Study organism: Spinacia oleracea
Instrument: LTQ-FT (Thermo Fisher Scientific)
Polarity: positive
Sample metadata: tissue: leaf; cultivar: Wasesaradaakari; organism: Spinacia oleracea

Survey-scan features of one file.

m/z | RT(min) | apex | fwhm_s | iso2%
789.731 | 9.61 | 8.2e3 | 14 | -
614.236 | 9.65 | 9.3e3 | 6 | -
691.011 | 9.65 | 9.1e3 | 14 | -
691.063 | 9.72 | 1.1e4 | 12 | -
552.856 | 9.72 | 9.2e3 | 10 | -
789.789 | 9.72 | 8.0e3 | 20 | -
350.117 | 9.75 | 1.5e4 | 18 | -
614.284 | 9.75 | 1.0e4 | 12 | -
552.848 | 9.82 | 9.6e3 | 39 | -
789.779 | 9.82 | 9.4e3 | 25 | -
394.896 | 9.82 | 7.3e3 | 26 | -
691.073 | 9.92 | 1.0e4 | 16 | -
691.031 | 10.02 | 1.0e4 | 22 | -
614.253 | 10.05 | 1.1e4 | 12 | -
249.206 | 10.09 | 7.5e3 | 20 | -
541.282 | 10.12 | 7.8e3 | 37 | -
810.889 | 10.23 | 8.3e3 | 201 | -
614.243 | 10.29 | 9.3e3 | 8 | -
552.820 | 10.43 | 8.4e3 | 18 | -
551.353 | 10.46 | 1.1e4 | 102 | -
614.267 | 10.57 | 1.2e4 | 16 | -
552.842 | 10.57 | 1.0e4 | 8 | -
502.585 | 10.57 | 7.6e3 | 12 | -
236.184 | 10.60 | 9.2e3 | 63 | -
691.044 | 10.63 | 1.3e4 | 40 | -
789.759 | 10.67 | 1.0e4 | 24 | -
614.260 | 10.70 | 1.2e4 | 30 | -
552.835 | 10.70 | 1.0e4 | 45 | -
394.885 | 10.70 | 8.3e3 | 29 | -
789.739 | 10.76 | 1.0e4 | 18 | -
614.248 | 10.79 | 1.1e4 | 16 | -
552.825 | 10.79 | 9.9e3 | 17 | -
307.083 | 10.79 | 8.7e3 | 15 | -
350.117 | 10.82 | 2.0e4 | 18 | -
251.070 | 10.85 | 1.2e4 | 5 | -
502.580 | 10.85 | 7.7e3 | 48 | -
691.018 | 10.88 | 1.5e4 | 16 | -
614.238 | 10.88 | 1.5e4 | 18 | -
552.816 | 10.88 | 1.3e4 | 16 | -
358.113 | 10.88 | 1.2e4 | 7 | -
394.872 | 10.88 | 1.0e4 | 11 | -
425.247 | 10.88 | 1.0e4 | 18 | -
502.563 | 10.88 | 9.5e3 | 16 | -
460.683 | 10.88 | 8.6e3 | 16 | -
368.547 | 10.88 | 7.4e3 | 11 | -
613.160 | 10.88 | 7.4e3 | 9 | -
236.184 | 10.94 | 8.8e3 | 36 | -
230.990 | 11.04 | 1.3e4 | 9 | -
390.103 | 11.04 | 8.1e3 | 20 | -
552.820 | 11.07 | 9.6e3 | 9 | -
394.874 | 11.07 | 7.7e3 | 18 | -
324.207 | 11.07 | 7.5e3 | 33 | -
614.276 | 11.09 | 1.2e4 | 7 | -
789.776 | 11.09 | 9.2e3 | 13 | -
460.711 | 11.09 | 7.5e3 | 18 | -
210.060 | 11.13 | 1.3e4 | 17 | -
437.973 | 11.13 | 1.3e4 | 48 | -
438.981 | 11.13 | 1.1e4 | 48 | -
249.206 | 11.13 | 7.9e3 | 44 | -
210.061 | 11.16 | 2.3e4 | 14 | -
423.018 | 11.16 | 1.8e4 | 42 | -
230.990 | 11.16 | 1.7e4 | 20 | -
769.116 | 11.19 | 1.2e4 | 37 | -
234.061 | 11.19 | 1.1e4 | 14 | -
801.309 | 11.19 | 1.1e4 | 46 | -
407.044 | 11.19 | 8.7e3 | 18 | -
631.009 | 11.19 | 8.5e3 | 44 | -
385.062 | 11.22 | 2.0e4 | 40 | -
614.249 | 11.22 | 1.2e4 | 9 | -
230.989 | 11.22 | 1.0e4 | 18 | -
552.826 | 11.22 | 9.8e3 | 9 | -
786.143 | 11.22 | 8.6e3 | 37 | -
193.034 | 11.22 | 8.2e3 | 40 | -
1382.023 | 11.22 | 7.8e3 | 13 | -
577.089 | 11.22 | 7.6e3 | 37 | -
502.571 | 11.22 | 7.3e3 | 16 | -
614.236 | 11.25 | 9.6e3 | 9 | -
402.088 | 11.28 | 1.9e4 | 44 | -
210.061 | 11.34 | 2.3e4 | 18 | -
906.431 | 11.34 | 1.9e4 | 57 | -
614.279 | 11.37 | 1.2e4 | 16 | -
552.850 | 11.37 | 1.1e4 | 17 | -
499.613 | 11.37 | 8.9e3 | 41 | -
502.589 | 11.37 | 8.8e3 | 20 | -
460.709 | 11.37 | 8.7e3 | 13 | -
394.895 | 11.37 | 8.6e3 | 13 | -
1382.070 | 11.37 | 7.5e3 | 20 | -
614.271 | 11.40 | 1.4e4 | 18 | -
691.052 | 11.40 | 1.2e4 | 18 | -
789.772 | 11.40 | 1.1e4 | 17 | -
1105.665 | 11.40 | 8.0e3 | 18 | -
542.145 | 11.43 | 1.6e4 | 50 | -
691.041 | 11.43 | 1.3e4 | 22 | -
234.061 | 11.43 | 1.0e4 | 29 | -
691.138 | 11.46 | 1.4e4 | 37 | -
403.599 | 11.46 | 8.9e3 | 28 | -
409.020 | 11.49 | 1.2e4 | 46 | -
193.034 | 11.49 | 1.1e4 | 39 | -
595.125 | 11.52 | 1.5e4 | 42 | -
230.990 | 11.55 | 1.5e4 | 19 | -
552.844 | 11.55 | 9.0e3 | 11 | -
236.184 | 11.61 | 8.9e3 | 17 | -
499.111 | 11.64 | 2.3e4 | 44 | -
906.932 | 11.67 | 1.7e4 | 56 | -
309.998 | 11.67 | 7.9e3 | 15 | -
921.378 | 11.67 | 7.3e3 | 26 | -
403.097 | 11.71 | 2.5e4 | 50 | -
614.245 | 11.71 | 1.4e4 | 10 | -
552.823 | 11.71 | 1.2e4 | 11 | -
394.878 | 11.71 | 9.6e3 | 10 | -
425.252 | 11.71 | 9.1e3 | 13 | -
460.688 | 11.71 | 8.1e3 | 8 | -
551.352 | 11.71 | 7.6e3 | 13 | -
691.027 | 11.74 | 1.3e4 | 13 | -
789.741 | 11.74 | 1.1e4 | 13 | -
210.061 | 11.74 | 1.1e4 | 11 | -
691.082 | 11.93 | 1.1e4 | 10 | -
552.868 | 11.93 | 9.7e3 | 9 | -
551.854 | 11.93 | 8.0e3 | 22 | -
308.091 | 11.98 | 8.5e3 | 7 | -
409.097 | 12.01 | 2.8e4 | 8 | -
402.104 | 12.01 | 1.9e4 | 8 | -
552.840 | 12.01 | 1.2e4 | 36 | -
505.111 | 12.01 | 9.0e3 | 9 | -
502.578 | 12.01 | 7.9e3 | 19 | -
614.252 | 12.04 | 1.6e4 | 15 | -
308.085 | 12.04 | 1.3e4 | 9 | -
789.749 | 12.04 | 1.2e4 | 10 | -
502.572 | 12.04 | 1.1e4 | 11 | -
1105.630 | 12.04 | 1.0e4 | 6 | -
390.103 | 12.04 | 9.4e3 | 8 | -
460.692 | 12.04 | 9.0e3 | 6 | -
425.254 | 12.04 | 8.9e3 | 8 | -
308.001 | 12.04 | 7.7e3 | 21 | -
691.030 | 12.06 | 1.7e4 | 8 | -
552.830 | 12.06 | 1.3e4 | 10 | -
239.103 | 12.06 | 9.7e3 | 6 | -
425.259 | 12.06 | 7.9e3 | 21 | -
198.076 | 12.09 | 2.4e4 | 9 | -
789.766 | 12.09 | 1.3e4 | 30 | -
308.583 | 12.09 | 9.9e3 | 8 | -
460.713 | 12.09 | 8.0e3 | 36 | -
425.275 | 12.09 | 7.9e3 | 9 | -
350.117 | 12.11 | 1.7e4 | 13 | -
325.479 | 12.11 | 8.7e3 | 13 | -
502.596 | 12.11 | 8.3e3 | 16 | -
394.885 | 12.11 | 8.1e3 | 23 | -
344.820 | 12.14 | 1.6e4 | 5 | -
691.045 | 12.14 | 1.5e4 | 13 | -
614.265 | 12.14 | 1.5e4 | 21 | -
278.573 | 12.17 | 2.8e4 | 5 | -
325.043 | 12.20 | 2.3e4 | 6 | -
1382.054 | 12.20 | 1.3e4 | 32 | -
552.848 | 12.22 | 3.0e4 | 8 | -
612.075 | 12.22 | 2.8e4 | 10 | -
789.776 | 12.22 | 2.7e4 | 6 | -
426.136 | 12.22 | 2.6e4 | 6 | -
403.097 | 12.22 | 2.5e4 | 6 | -
502.591 | 12.22 | 2.2e4 | 8 | -
394.895 | 12.22 | 2.2e4 | 6 | -
425.271 | 12.22 | 2.1e4 | 8 | -
460.709 | 12.22 | 2.1e4 | 6 | -
1382.079 | 12.22 | 1.9e4 | 21 | -
368.571 | 12.22 | 1.3e4 | 8 | -
371.605 | 12.22 | 1.2e4 | 8 | -
937.198 | 12.22 | 1.1e4 | 6 | -
249.206 | 12.22 | 8.3e3 | 38 | -
359.740 | 12.22 | 7.6e3 | 21 | -
308.085 | 12.25 | 2.4e4 | 6 | -
350.117 | 12.25 | 2.0e4 | 31 | -
394.903 | 12.25 | 9.4e3 | 23 | -
540.947 | 12.30 | 1.6e4 | 29 | -
344.487 | 12.30 | 1.5e4 | 11 | -
691.087 | 12.30 | 1.3e4 | 7 | -
552.878 | 12.30 | 1.0e4 | 15 | -
614.293 | 12.30 | 9.5e3 | 15 | -
552.867 | 12.30 | 7.7e3 | 13 | -
789.790 | 12.33 | 1.5e4 | 35 | -
307.585 | 12.36 | 9.0e3 | 11 | -
364.066 | 12.39 | 1.7e4 | 12 | -
1119.727 | 12.39 | 9.5e3 | 44 | -
691.044 | 12.42 | 1.4e4 | 12 | -
789.761 | 12.42 | 1.1e4 | 10 | -
551.353 | 12.42 | 7.9e3 | 17 | -
249.206 | 12.45 | 7.2e3 | 34 | -
405.175 | 12.49 | 1.7e4 | 8 | -
535.189 | 12.49 | 1.2e4 | 17 | -
385.129 | 12.49 | 9.5e3 | 10 | -
245.076 | 12.52 | 1.3e4 | 8 | -
636.086 | 12.52 | 1.2e4 | 8 | -
829.284 | 12.59 | 9.1e3 | 8 | -
1105.686 | 12.62 | 1.3e4 | 19 | -
398.202 | 12.68 | 2.3e4 | 8 | -
410.202 | 12.68 | 1.8e4 | 8 | -
338.254 | 12.68 | 7.6e3 | 10 | -
614.269 | 12.71 | 2.7e4 | 27 | -
380.301 | 12.71 | 1.6e4 | 10 | -
1232.794 | 12.71 | 1.3e4 | 8 | -
368.564 | 12.71 | 1.2e4 | 15 | -
345.530 | 12.71 | 8.4e3 | 15 | -
325.204 | 12.71 | 7.3e3 | 19 | -
348.071 | 12.74 | 2.8e4 | 10 | -
434.214 | 12.74 | 2.2e4 | 12 | -
173.128 | 12.74 | 1.7e4 | 12 | -
460.705 | 12.78 | 1.0e4 | 15 | -
691.021 | 12.78 | 1.0e4 | 26 | -
612.209 | 12.78 | 9.5e3 | 17 | -
182.081 | 12.81 | 2.2e4 | 6 | -
404.924 | 12.81 | 2.0e4 | 29 | -
447.389 | 12.81 | 1.6e4 | 6 | -
532.188 | 12.81 | 1.1e4 | 13 | -
425.263 | 12.81 | 1.0e4 | 24 | -
540.947 | 12.84 | 1.4e4 | 16 | -
447.188 | 12.84 | 7.3e3 | 13 | -
430.135 | 12.87 | 8.2e3 | 9 | -
691.060 | 12.90 | 2.2e4 | 13 | -
552.851 | 12.90 | 2.0e4 | 13 | -
868.272 | 12.90 | 9.3e3 | 7 | -
425.274 | 12.99 | 1.5e4 | 13 | -
610.212 | 12.99 | 1.0e4 | 44 | -
380.300 | 12.99 | 8.9e3 | 8 | -
235.180 | 13.01 | 3.0e4 | 17 | -
364.065 | 13.01 | 2.7e4 | 7 | -
460.709 | 13.01 | 2.5e4 | 15 | -
394.894 | 13.01 | 2.4e4 | 10 | -
425.270 | 13.01 | 2.4e4 | 10 | -
394.889 | 13.01 | 1.9e4 | 12 | -
691.042 | 13.01 | 1.9e4 | 12 | -
368.569 | 13.01 | 1.7e4 | 7 | -
502.587 | 13.01 | 1.6e4 | 30 | -
132.102 | 13.01 | 1.5e4 | 8 | -
368.564 | 13.01 | 1.3e4 | 10 | -
325.209 | 13.01 | 9.4e3 | 15 | -
309.998 | 13.01 | 7.3e3 | 34 | -
789.777 | 13.04 | 3.1e4 | 19 | -
921.401 | 13.04 | 2.5e4 | 13 | -
502.593 | 13.04 | 2.4e4 | 12 | -
1105.672 | 13.04 | 2.4e4 | 15 | -
269.101 | 13.04 | 2.2e4 | 7 | -
1232.793 | 13.04 | 1.4e4 | 12 | -
539.611 | 13.04 | 9.9e3 | 23 | -
552.827 | 13.04 | 9.1e3 | 12 | -
502.575 | 13.04 | 9.0e3 | 13 | -
691.082 | 13.07 | 3.1e4 | 8 | -
789.804 | 13.07 | 3.0e4 | 8 | -
552.861 | 13.07 | 2.9e4 | 10 | -
552.869 | 13.07 | 2.5e4 | 8 | -
502.602 | 13.07 | 2.3e4 | 7 | -
425.280 | 13.07 | 2.1e4 | 8 | -
502.609 | 13.07 | 1.4e4 | 19 | -
380.301 | 13.07 | 1.4e4 | 8 | -
132.102 | 13.07 | 1.3e4 | 8 | -
338.253 | 13.07 | 8.3e3 | 13 | -
327.718 | 13.07 | 7.6e3 | 17 | -
394.898 | 13.10 | 1.8e4 | 21 | -
425.284 | 13.10 | 1.2e4 | 25 | -
368.573 | 13.10 | 1.1e4 | 7 | -
362.086 | 13.12 | 2.3e4 | 9 | -
469.354 | 13.15 | 1.2e4 | 20 | -
1139.655 | 13.25 | 1.1e4 | 20 | -
447.390 | 13.25 | 1.1e4 | 8 | -
534.146 | 13.25 | 1.0e4 | 54 | -
1382.103 | 13.25 | 8.2e3 | 11 | -
570.438 | 13.25 | 7.4e3 | 19 | -
1119.728 | 13.31 | 1.1e4 | 35 | -
551.353 | 13.31 | 9.1e3 | 15 | -
541.282 | 13.34 | 1.2e4 | 19 | -
236.184 | 13.34 | 1.1e4 | 9 | -
378.081 | 13.37 | 1.5e4 | 7 | -
892.375 | 13.40 | 8.6e3 | 7 | -
567.192 | 13.43 | 3.1e4 | 7 | -
812.418 | 13.43 | 9.3e3 | 84 | -
425.264 | 13.49 | 7.7e3 | 21 | -
691.043 | 13.53 | 1.4e4 | 17 | -
921.379 | 13.56 | 8.4e3 | 11 | -
1105.654 | 13.56 | 8.3e3 | 13 | -
416.119 | 13.59 | 2.3e4 | 10 | -
552.838 | 13.59 | 1.2e4 | 15 | -
699.161 | 13.59 | 8.9e3 | 13 | -
614.251 | 13.59 | 8.4e3 | 21 | -
344.134 | 13.62 | 2.1e4 | 5 | -
460.703 | 13.62 | 8.9e3 | 16 | -
350.117 | 13.65 | 2.0e4 | 60 | -
261.145 | 13.65 | 1.1e4 | 7 | -
1382.055 | 13.68 | 1.2e4 | 31 | -
715.184 | 13.68 | 1.2e4 | 10 | -
418.135 | 13.70 | 2.9e4 | 6 | -
691.079 | 13.70 | 2.2e4 | 8 | -
614.292 | 13.70 | 1.9e4 | 12 | -
552.864 | 13.70 | 1.7e4 | 16 | -
789.802 | 13.70 | 1.6e4 | 18 | -
460.722 | 13.70 | 1.0e4 | 19 | -
614.279 | 13.73 | 2.1e4 | 13 | -
368.571 | 13.73 | 1.2e4 | 12 | -
199.192 | 13.73 | 9.9e3 | 7 | -
650.445 | 13.76 | 2.1e4 | 7 | -
552.852 | 13.76 | 1.9e4 | 12 | -
789.780 | 13.76 | 1.5e4 | 10 | -
394.897 | 13.76 | 1.3e4 | 15 | -
1105.672 | 13.76 | 1.2e4 | 28 | -
921.408 | 13.76 | 1.2e4 | 12 | -
614.302 | 13.76 | 8.9e3 | 14 | -
394.903 | 13.76 | 7.8e3 | 17 | -
350.117 | 13.79 | 1.5e4 | 9 | -
394.885 | 13.79 | 9.8e3 | 7 | -
464.224 | 13.79 | 9.2e3 | 10 | -
221.092 | 13.79 | 7.9e3 | 9 | -
541.281 | 13.82 | 9.1e3 | 16 | -
551.353 | 13.85 | 9.3e3 | 25 | -
394.171 | 13.85 | 7.2e3 | 7 | -
538.128 | 13.88 | 1.7e4 | 8 | -
425.282 | 13.88 | 8.6e3 | 13 | -
627.114 | 13.88 | 8.2e3 | 8 | -
627.258 | 13.91 | 1.1e4 | 17 | -
394.909 | 13.94 | 1.2e4 | 15 | -
731.300 | 13.94 | 1.2e4 | 15 | -
425.289 | 13.94 | 9.7e3 | 23 | -
626.972 | 13.94 | 7.9e3 | 10 | -
350.117 | 13.98 | 2.0e4 | 48 | -
731.467 | 13.98 | 8.5e3 | 17 | -
627.114 | 14.01 | 8.6e3 | 12 | -
447.792 | 14.01 | 8.4e3 | 19 | -
747.869 | 14.04 | 1.8e4 | 6 | -
469.354 | 14.04 | 1.2e4 | 51 | -
334.161 | 14.08 | 2.6e4 | 8 | -
614.284 | 14.11 | 1.3e4 | 12 | -
789.787 | 14.11 | 1.1e4 | 18 | -
285.083 | 14.11 | 7.9e3 | 10 | -
552.859 | 14.14 | 1.2e4 | 9 | -
425.280 | 14.14 | 7.7e3 | 6 | -
552.847 | 14.17 | 1.5e4 | 11 | -
168.102 | 14.21 | 2.6e4 | 7 | -
209.129 | 14.21 | 2.1e4 | 7 | -
309.998 | 14.21 | 7.6e3 | 29 | -
168.102 | 14.24 | 3.1e4 | 9 | -
209.128 | 14.24 | 1.2e4 | 9 | -
921.396 | 14.24 | 1.1e4 | 9 | -
425.274 | 14.24 | 8.8e3 | 21 | -
502.590 | 14.27 | 1.2e4 | 21 | -
691.013 | 14.29 | 1.1e4 | 13 | -
552.816 | 14.29 | 9.6e3 | 17 | -
308.001 | 14.29 | 8.1e3 | 25 | -
394.872 | 14.29 | 7.9e3 | 19 | -
502.561 | 14.29 | 7.3e3 | 17 | -
425.246 | 14.29 | 7.2e3 | 13 | -
394.883 | 14.33 | 8.9e3 | 21 | -
271.075 | 14.36 | 2.4e4 | 8 | -
691.029 | 14.36 | 1.4e4 | 15 | -
614.249 | 14.36 | 1.3e4 | 23 | -
552.827 | 14.36 | 1.2e4 | 21 | -
394.879 | 14.36 | 9.7e3 | 17 | -
460.687 | 14.36 | 8.2e3 | 25 | -
236.184 | 14.39 | 1.3e4 | 13 | -
552.835 | 14.42 | 1.1e4 | 17 | -
309.998 | 14.45 | 8.9e3 | 55 | -
691.043 | 14.49 | 1.5e4 | 17 | -
541.281 | 14.49 | 1.1e4 | 70 | -
478.138 | 14.55 | 1.3e4 | 12 | -
688.157 | 14.55 | 1.0e4 | 8 | -
745.374 | 14.59 | 1.4e4 | 11 | -
394.896 | 14.59 | 9.0e3 | 15 | -
460.710 | 14.59 | 8.8e3 | 21 | -
691.061 | 14.62 | 1.4e4 | 15 | -
552.853 | 14.62 | 1.2e4 | 17 | -
425.274 | 14.62 | 9.3e3 | 8 | -
502.594 | 14.62 | 9.2e3 | 15 | -
921.405 | 14.62 | 8.3e3 | 15 | -
374.108 | 14.65 | 2.3e4 | 8 | -
552.836 | 14.68 | 1.4e4 | 29 | -
394.891 | 14.68 | 7.7e3 | 13 | -
551.854 | 14.71 | 8.2e3 | 42 | -
394.201 | 14.81 | 1.5e4 | 8 | -
236.184 | 14.81 | 1.3e4 | 34 | -
614.250 | 14.84 | 1.7e4 | 25 | -
387.213 | 14.84 | 1.1e4 | 6 | -
582.276 | 14.87 | 2.5e4 | 5 | -
239.139 | 14.87 | 2.0e4 | 5 | -
1298.804 | 14.87 | 1.8e4 | 9 | -
552.825 | 14.87 | 1.5e4 | 30 | -
402.197 | 14.87 | 1.1e4 | 9 | -
394.879 | 14.87 | 1.0e4 | 43 | -
368.554 | 14.87 | 7.2e3 | 15 | -
691.012 | 14.90 | 1.9e4 | 13 | -
614.235 | 14.90 | 1.8e4 | 13 | -
552.814 | 14.90 | 1.6e4 | 5 | -
460.680 | 14.90 | 1.1e4 | 15 | -
502.560 | 14.90 | 1.1e4 | 9 | -
394.871 | 14.90 | 1.1e4 | 15 | -
425.245 | 14.90 | 1.0e4 | 19 | -
692.528 | 14.93 | 1.5e4 | 6 | -
692.779 | 14.93 | 1.2e4 | 9 | -
308.001 | 14.93 | 9.4e3 | 21 | -
418.171 | 15.00 | 1.3e4 | 8 | -
309.998 | 15.03 | 7.2e3 | 35 | -
266.233 | 15.09 | 8.2e3 | 13 | -
422.159 | 15.15 | 2.2e4 | 11 | -
691.047 | 15.18 | 2.3e4 | 24 | -
614.260 | 15.18 | 2.0e4 | 27 | -
552.839 | 15.18 | 1.9e4 | 22 | -
394.888 | 15.18 | 1.6e4 | 11 | -
